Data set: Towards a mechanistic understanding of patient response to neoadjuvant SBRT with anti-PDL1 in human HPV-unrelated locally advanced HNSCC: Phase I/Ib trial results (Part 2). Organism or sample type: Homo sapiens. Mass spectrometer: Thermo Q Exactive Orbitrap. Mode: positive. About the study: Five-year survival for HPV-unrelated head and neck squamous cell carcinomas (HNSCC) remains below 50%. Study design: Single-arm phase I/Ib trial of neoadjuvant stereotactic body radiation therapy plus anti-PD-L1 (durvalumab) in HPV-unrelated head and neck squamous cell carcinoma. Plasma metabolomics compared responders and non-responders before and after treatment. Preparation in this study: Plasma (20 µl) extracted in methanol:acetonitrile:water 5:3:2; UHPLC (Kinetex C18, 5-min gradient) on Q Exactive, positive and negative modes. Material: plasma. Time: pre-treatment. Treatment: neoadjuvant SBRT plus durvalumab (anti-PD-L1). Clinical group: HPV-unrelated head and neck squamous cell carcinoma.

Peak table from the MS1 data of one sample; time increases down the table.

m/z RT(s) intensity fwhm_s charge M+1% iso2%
118.065 119 1.4e4 2 - - -
398.325 120 2.0e5 1 1 24 -
258.278 120 8.6e4 2 - - -
277.127 120 5.2e4 2 - - -
182.022 120 1.1e4 2 - - -
352.224 120 6.3e4 2 1 11 -
448.341 120 6.0e4 1 - - -
331.247 120 3.4e4 3 - - -
299.110 120 2.9e4 1 - - -
386.326 120 2.0e4 2 - - -
322.185 120 2.0e4 1 - - -
83.085 120 9.8e3 3 - - -
272.258 121 4.5e4 2 - - -
256.299 121 3.6e4 3 - - -
835.602 121 1.4e4 8 - - -
730.537 121 9.1e3 5 - - -
560.333 121 1.8e4 2 - - -
837.617 121 1.5e4 5 - - -
84.057 121 1.9e5 2 - - -
689.558 121 8.5e4 9 - - -
450.357 121 4.1e4 2 - - -
548.370 121 3.4e4 3 - - -
136.022 121 2.0e4 2 - - -
790.620 121 1.6e4 3 - - -
774.599 121 1.6e4 3 - - -
745.621 121 1.0e4 3 - - -
81.045 122 5.9e4 3 - - -
250.177 122 5.5e4 1 - - -
725.556 122 4.8e4 9 - - -
781.554 122 4.4e4 9 - - -
211.169 122 2.8e4 1 - - -
193.158 122 2.4e4 1 - - -
549.373 122 2.0e4 1 - - -
800.671 122 1.9e4 4 - - -
822.501 122 1.9e4 6 - - -
770.603 122 1.4e4 5 - - -
502.291 122 1.3e4 3 - - -
773.588 122 9.8e3 3 - - -
824.503 122 8.4e3 7 - - -
526.264 122 1.0e5 1 1 23 -
463.232 122 7.6e4 1 - - -
332.331 123 1.7e5 2 1 32 -
450.321 123 1.1e5 2 1 25 -
279.093 123 9.1e4 1 - - -
510.354 123 6.2e4 3 - - -
395.399 123 5.8e4 2 - - -
432.310 123 5.7e4 2 - - -
378.240 123 4.7e4 2 1 22 -
308.221 123 4.1e4 2 - - -
340.269 123 2.9e4 2 - - -
283.237 123 2.1e4 7 - - -
766.538 123 1.5e4 3 - - -
144.933 123 1.4e4 5 - - -
770.567 123 1.2e4 4 - - -
145.027 123 1.1e4 6 - - -
745.592 123 1.1e4 3 - - -
281.164 123 6.9e3 5 - - -
849.524 123 6.2e3 2 - - -
133.530 123 7.2e3 3 - - -
585.269 124 1.4e4 2 - - -
339.345 124 3.1e3 4 - - -
805.554 124 5.8e3 6 - - -
746.568 124 4.8e3 2 - - -
251.127 124 4.2e4 2 - - -
326.377 125 2.3e4 2 - - -
372.347 125 1.5e4 2 - - -
225.196 125 4.6e4 2 - - -
398.362 125 3.5e4 2 - - -
593.332 125 1.7e4 1 - - -
194.154 125 1.3e4 3 - - -
414.357 125 9.1e3 2 - - -
830.565 125 7.2e3 2 - - -
158.154 126 2.6e5 2 1 10 -
209.153 126 9.4e4 2 - - -
371.326 126 4.6e4 2 - - -
284.330 126 2.5e4 3 1 28 -
86.096 126 6.6e3 3 - - -
393.285 126 7.3e4 2 - - -
376.259 126 3.2e4 2 - - -
241.227 126 1.3e4 2 - - -
111.522 126 6.1e3 2 - - -
742.537 126 5.1e3 4 - - -
415.211 126 2.7e5 2 1 24 -
432.237 126 2.0e5 2 1 30 -
104.107 126 1.7e4 2 - - -
119.085 126 1.6e4 2 - - -
366.372 126 6.6e3 7 - - -
132.035 126 5.7e3 2 - - -
286.143 127 2.4e5 2 1 15 -
437.192 127 7.3e4 2 1 20 -
124.087 127 3.7e4 7 - - -
460.268 127 3.6e4 2 - - -
281.138 127 1.2e4 2 - - -
312.252 127 1.1e4 5 - - -
340.357 127 9.7e3 4 - - -
135.080 127 7.4e3 3 - - -
106.045 127 4.9e3 8 - - -
106.950 127 4.5e3 2 - - -
316.284 127 1.4e4 2 - - -
113.071 128 3.7e4 2 - - -
300.289 128 9.9e3 2 - - -
437.192 129 3.4e4 2 - - -
212.201 129 1.1e5 2 - - -
131.956 129 8.9e3 2 - - -
278.247 130 2.0e5 2 1 20 -
318.240 130 4.2e4 2 1 21 -
428.373 130 3.1e4 3 - - -
796.580 130 5.7e3 2 - - -
102.947 130 4.8e3 6 - - -
360.362 130 1.1e4 2 - - -
132.003 130 5.8e3 3 - - -
95.060 131 2.5e4 4 - - -
823.506 131 8.5e3 3 - - -
122.096 131 6.6e3 4 - - -
294.242 131 3.1e4 2 1 26 -
316.224 131 1.5e4 2 - - -
825.505 132 5.3e3 2 - - -
81.045 132 8.0e4 2 - - -
113.071 132 7.2e4 2 - - -
145.022 132 2.5e4 4 - - -
281.164 133 3.2e4 2 1 27 -
357.278 133 1.2e4 2 - - -
147.128 133 7.3e3 2 - - -
144.838 134 1.4e4 3 - - -
106.045 134 9.0e3 2 - - -
102.128 135 6.5e4 3 - - -
812.613 135 2.3e4 2 - - -
766.572 135 9.0e3 7 - - -
320.255 135 1.6e5 2 - - -
74.096 135 9.1e4 4 - - -
90.977 135 6.3e4 13 - - -
343.331 135 5.3e4 1 - - -
131.962 135 4.1e4 10 - - -
429.372 135 3.7e4 2 - - -
430.378 135 2.9e4 3 - - -
129.957 135 2.6e4 4 - - -
253.227 135 2.5e4 2 - - -
820.490 135 2.5e4 2 1 72 53
122.924 135 2.2e4 3 - - -
148.987 135 2.2e4 11 - - -
84.057 135 1.7e4 2 - - -
145.040 135 1.6e4 9 - - -
145.030 135 1.5e4 11 - - -
284.330 135 1.4e4 4 - - -
136.112 135 1.1e4 3 - - -
846.503 135 9.9e3 3 - - -
144.923 135 9.8e3 14 - - -
107.966 135 8.5e3 8 - - -
106.950 135 8.3e3 8 - - -
759.634 135 8.1e3 3 - - -
114.091 135 6.7e3 7 - - -
750.541 135 5.8e3 3 - - -
113.071 135 1.1e5 1 - - -
81.045 135 1.1e5 1 - - -
97.076 135 3.9e4 2 - - -
95.060 135 3.1e4 1 - - -
74.060 135 1.5e4 2 - - -
848.519 135 1.4e4 10 - - -
729.589 135 7.8e3 2 - - -
125.090 135 6.8e3 3 - - -
145.025 136 1.1e4 3 - - -
219.872 136 6.4e3 3 - - -
144.931 136 1.6e4 12 - - -
173.941 137 2.3e4 10 - - -
171.943 137 4.8e4 12 - - -
88.112 137 3.4e4 25 - - -
104.107 137 2.5e4 6 - - -
144.837 137 1.7e4 6 - - -
131.956 137 1.4e4 4 - - -
144.936 137 1.1e4 3 - - -
65.019 137 5.4e3 3 - - -
296.258 137 1.3e5 1 1 20 -
318.240 137 9.5e4 1 - - -
341.316 137 2.6e4 1 - - -
145.126 137 2.2e4 2 - - -
132.003 137 2.2e4 6 - - -
144.934 137 1.5e4 14 - - -
844.490 137 1.2e4 8 - - -
81.045 138 1.3e5 1 - - -
113.071 138 1.2e5 1 - - -
95.060 138 2.8e4 1 - - -
145.032 138 1.7e4 14 - - -
85.084 138 1.2e4 4 - - -
129.958 138 3.0e4 4 - - -
526.292 138 2.2e4 5 1 49 -
186.008 138 1.4e4 9 - - -
548.274 139 8.6e3 3 - - -
96.922 139 5.9e3 8 - - -
81.045 140 3.6e5 2 - - -
140.082 140 3.5e5 3 - - -
84.081 140 2.6e5 2 - - -
113.071 140 2.4e5 2 - - -
179.093 140 6.6e4 3 - - -
95.060 140 5.3e4 2 - - -
97.076 140 3.8e4 2 - - -
80.049 140 2.9e4 4 - - -
74.060 140 1.8e4 5 - - -
125.071 140 1.5e4 3 - - -
795.572 140 7.3e3 13 - - -
828.550 141 1.4e4 8 - - -
